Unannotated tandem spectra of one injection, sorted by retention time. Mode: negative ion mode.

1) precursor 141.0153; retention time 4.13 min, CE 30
m/z, intensity
77.1816, 808
81.5919, 1000
105.3462, 854

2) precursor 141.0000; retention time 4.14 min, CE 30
m/z, intensity
70.0494, 772
73.9459, 684
81.9962, 682
83.8999, 645
92.0815, 830
92.8867, 799
96.8900, 609
98.9543, 1000
99.0187, 680
106.8814, 685
118.0244, 635
119.0268, 703
120.0093, 702
122.8882, 761
126.0327, 774
135.8821, 735

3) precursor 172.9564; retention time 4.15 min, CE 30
m/z, intensity
76.9682, 21
154.9458, 1000
172.9564, 204

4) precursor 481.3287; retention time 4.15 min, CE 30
m/z, intensity
70.9242, 381
208.1961, 474
391.2326, 1000
476.2058, 452

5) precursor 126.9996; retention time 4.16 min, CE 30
m/z, intensity
126.0576, 139
126.9032, 1000

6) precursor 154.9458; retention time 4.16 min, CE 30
m/z, intensity
72.9913, 12
154.9458, 1000

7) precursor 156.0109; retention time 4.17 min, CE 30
m/z, intensity
78.9718, 34
79.9794, 34
92.0490, 460
156.0109, 1000

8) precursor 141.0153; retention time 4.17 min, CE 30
m/z, intensity
71.2700, 1000
71.8672, 938
74.0243, 864
81.7053, 801
94.4294, 867
108.3970, 780
117.9184, 983

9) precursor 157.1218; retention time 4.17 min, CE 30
m/z, intensity
93.0526, 60
96.9748, 35
98.9376, 146
113.0959, 36
113.9245, 542
126.8734, 26
132.8928, 23
157.1217, 1000

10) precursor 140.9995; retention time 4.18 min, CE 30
m/z, intensity
86.1175, 1000
86.9922, 979

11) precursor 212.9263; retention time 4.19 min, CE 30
m/z, intensity
92.0490, 176
93.0523, 154
136.0420, 128
137.0449, 79
141.0001, 125
142.0036, 175
147.0994, 451
148.1118, 70
149.1151, 1000
156.0110, 78
157.0143, 114

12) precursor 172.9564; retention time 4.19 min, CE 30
m/z, intensity
76.9685, 22
154.9458, 1000
172.9564, 196

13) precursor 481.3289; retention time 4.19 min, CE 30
m/z, intensity
85.5136, 446
172.5084, 497
174.4903, 501
201.1262, 669
201.1461, 673
391.2313, 1000

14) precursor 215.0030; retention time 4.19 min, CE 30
m/z, intensity
92.0485, 28
93.0518, 71
142.9951, 28
143.9972, 29
147.0993, 167
149.1152, 292
154.9458, 1000
159.0095, 32
172.9568, 196
176.9481, 24
196.9935, 162
203.0748, 23

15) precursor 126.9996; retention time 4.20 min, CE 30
m/z, intensity
75.0079, 1000
110.5690, 879

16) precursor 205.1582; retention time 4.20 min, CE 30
m/z, intensity
136.8983, 16
201.2364, 28
205.1583, 1000

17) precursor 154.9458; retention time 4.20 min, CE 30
m/z, intensity
72.9914, 17
100.0051, 8
154.9458, 1000

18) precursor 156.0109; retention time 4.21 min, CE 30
m/z, intensity
78.9716, 16
79.9795, 16
92.0490, 479
156.0109, 1000

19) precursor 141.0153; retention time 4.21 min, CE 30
m/z, intensity
77.9421, 914
98.1094, 1000
128.4307, 971

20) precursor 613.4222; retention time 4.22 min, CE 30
m/z, intensity
92.0759, 590
201.2357, 1000
309.8712, 698
425.3495, 664

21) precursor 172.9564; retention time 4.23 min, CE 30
m/z, intensity
154.9458, 1000
172.9564, 195

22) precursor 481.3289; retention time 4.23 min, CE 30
m/z, intensity
82.9362, 469
140.9268, 590
147.9369, 480
201.1977, 812
297.7611, 546
391.2334, 1000

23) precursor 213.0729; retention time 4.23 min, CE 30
m/z, intensity
92.0490, 142
93.0523, 174
136.0421, 153
137.0451, 83
141.0000, 157
142.0034, 197
147.0994, 431
148.1117, 76
149.1151, 1000
156.0108, 76
157.0143, 145

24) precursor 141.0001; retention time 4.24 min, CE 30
m/z, intensity
80.5889, 961
83.9749, 954
85.4341, 838
94.1787, 921
122.1978, 1000
124.0619, 885

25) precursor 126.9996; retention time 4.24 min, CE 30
m/z, intensity
71.0405, 1000
124.0103, 944

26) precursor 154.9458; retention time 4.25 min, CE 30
m/z, intensity
72.9912, 14
92.0489, 8
101.8541, 8
154.9458, 1000

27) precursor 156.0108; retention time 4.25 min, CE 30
m/z, intensity
72.0517, 9
78.9718, 14
79.9793, 16
92.0489, 451
118.1432, 10
156.0110, 1000

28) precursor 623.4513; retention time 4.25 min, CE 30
m/z, intensity
138.0571, 960
151.8324, 884
287.1950, 1000
430.3268, 942

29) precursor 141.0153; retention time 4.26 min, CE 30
m/z, intensity
85.6922, 1000
129.8839, 958

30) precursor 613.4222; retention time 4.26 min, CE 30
m/z, intensity
120.9308, 572
126.6735, 564
143.7861, 537
192.5688, 603
200.5856, 1000
316.6117, 631
327.6156, 597
481.2950, 877

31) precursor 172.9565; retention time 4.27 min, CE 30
m/z, intensity
76.9683, 21
154.9458, 1000
172.9564, 190

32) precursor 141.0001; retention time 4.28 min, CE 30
m/z, intensity
75.2984, 982
80.6640, 954
95.7218, 830
102.9721, 916
104.2852, 895
105.9688, 1000
108.2453, 909

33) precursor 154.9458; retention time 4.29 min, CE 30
m/z, intensity
72.9914, 11
127.8340, 8
154.9458, 1000

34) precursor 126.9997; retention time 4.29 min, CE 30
m/z, intensity
75.8414, 1000

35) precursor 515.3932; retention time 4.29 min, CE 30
m/z, intensity
78.1012, 506
86.1464, 428
122.1945, 536
132.2439, 417
302.5199, 544
304.2149, 1000
387.0355, 526

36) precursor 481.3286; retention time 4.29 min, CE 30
m/z, intensity
117.2527, 214
120.2414, 194
120.5788, 208
145.9060, 220
199.4583, 1000
266.6675, 211
304.2202, 243
391.2299, 828

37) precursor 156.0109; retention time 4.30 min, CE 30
m/z, intensity
78.9719, 14
79.9795, 21
92.0489, 440
156.0109, 1000

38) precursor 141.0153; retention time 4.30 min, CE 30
m/z, intensity
100.8044, 794
141.0179, 1000

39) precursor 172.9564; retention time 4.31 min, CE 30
m/z, intensity
76.9683, 21
154.9458, 1000
172.9564, 209

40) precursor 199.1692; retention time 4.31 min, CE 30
m/z, intensity
92.1298, 14
199.1690, 1000

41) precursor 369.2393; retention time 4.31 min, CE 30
m/z, intensity
81.1121, 1000
85.0016, 857
153.1115, 877
158.0423, 844
165.1335, 924
336.0999, 876

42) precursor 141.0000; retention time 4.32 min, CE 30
m/z, intensity
73.4405, 1000
124.8417, 899

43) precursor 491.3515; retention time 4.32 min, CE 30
m/z, intensity
164.8313, 904
233.2326, 952
331.7125, 1000
343.8883, 892

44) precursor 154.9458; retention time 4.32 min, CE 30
m/z, intensity
72.9914, 32
113.9218, 9
154.9458, 1000

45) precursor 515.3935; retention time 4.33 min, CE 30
m/z, intensity
71.1682, 810
97.8044, 857
190.8761, 772
193.1926, 806
202.2762, 1000
260.6943, 813

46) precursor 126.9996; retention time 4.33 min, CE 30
m/z, intensity
99.2219, 873
103.5621, 1000

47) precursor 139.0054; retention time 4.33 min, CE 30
m/z, intensity
96.9585, 1000
102.8193, 25
103.2905, 20
115.5450, 23
118.6670, 20
128.4672, 25
135.6780, 22
139.0051, 292

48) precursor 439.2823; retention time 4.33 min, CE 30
m/z, intensity
82.9167, 117
83.0486, 1000
85.9330, 109
184.7804, 146
226.7367, 130
328.1765, 135

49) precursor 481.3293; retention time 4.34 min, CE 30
m/z, intensity
70.8966, 451
210.0672, 492
218.9987, 497
228.9144, 486
245.2167, 575
304.2059, 597
306.1265, 507
391.2331, 1000

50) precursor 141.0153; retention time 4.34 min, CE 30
m/z, intensity
82.2103, 877
122.3105, 825
128.3897, 1000
133.4209, 894

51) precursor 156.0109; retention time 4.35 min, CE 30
m/z, intensity
78.9718, 17
79.9794, 21
92.0489, 435
156.0109, 1000

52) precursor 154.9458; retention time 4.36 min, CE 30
m/z, intensity
72.9915, 14
154.9458, 1000

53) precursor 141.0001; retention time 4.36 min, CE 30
m/z, intensity
70.0731, 697
73.0312, 717
74.0408, 680
77.0108, 795
78.9549, 861
81.9475, 1000
81.9867, 730
90.1118, 850
97.0262, 725
100.0872, 796
106.9665, 882
119.1057, 766
123.9145, 738
132.0927, 964
133.8779, 874

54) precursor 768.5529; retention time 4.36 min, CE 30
m/z, intensity
78.9572, 46
88.9348, 37
152.9938, 184
203.0792, 48
230.8600, 38
279.2321, 58
309.2794, 1000
344.9716, 45
768.5549, 620

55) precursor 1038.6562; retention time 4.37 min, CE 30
m/z, intensity
101.0223, 177
122.0588, 94
154.1528, 83
161.0437, 181
179.0538, 127
221.0649, 122
304.2121, 100
356.0407, 88
356.7477, 119
380.4062, 93
477.9255, 101
1038.6602, 1000

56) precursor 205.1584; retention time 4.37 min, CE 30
m/z, intensity
77.7203, 14
102.0726, 18
102.7836, 16
116.7967, 19
119.1877, 16
146.5900, 17
203.0718, 21
205.1584, 1000

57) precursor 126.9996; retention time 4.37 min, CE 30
m/z, intensity
118.2811, 1000

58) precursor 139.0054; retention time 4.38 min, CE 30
m/z, intensity
84.6586, 53
90.2734, 42
95.1701, 51
96.9585, 1000
103.6218, 53
104.8765, 57
139.0056, 397

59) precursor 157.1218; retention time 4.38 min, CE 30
m/z, intensity
75.0072, 50
93.0524, 91
98.9376, 54
113.9245, 465
157.1218, 1000

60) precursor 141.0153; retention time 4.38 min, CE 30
m/z, intensity
71.9288, 814
73.9028, 730
75.0197, 972
78.0612, 777
83.0127, 632
93.9581, 904
103.9669, 667
118.0008, 1000
121.1396, 988
122.0695, 907
126.8543, 970
130.9220, 953

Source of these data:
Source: Homo sapiens
Instrument: Thermo Q Exactive Plus Orbitrap
Time: time point 13
Method: CSH, negative mode
Material: jejunum lumen supernatant
This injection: factor: Time point 13
Study: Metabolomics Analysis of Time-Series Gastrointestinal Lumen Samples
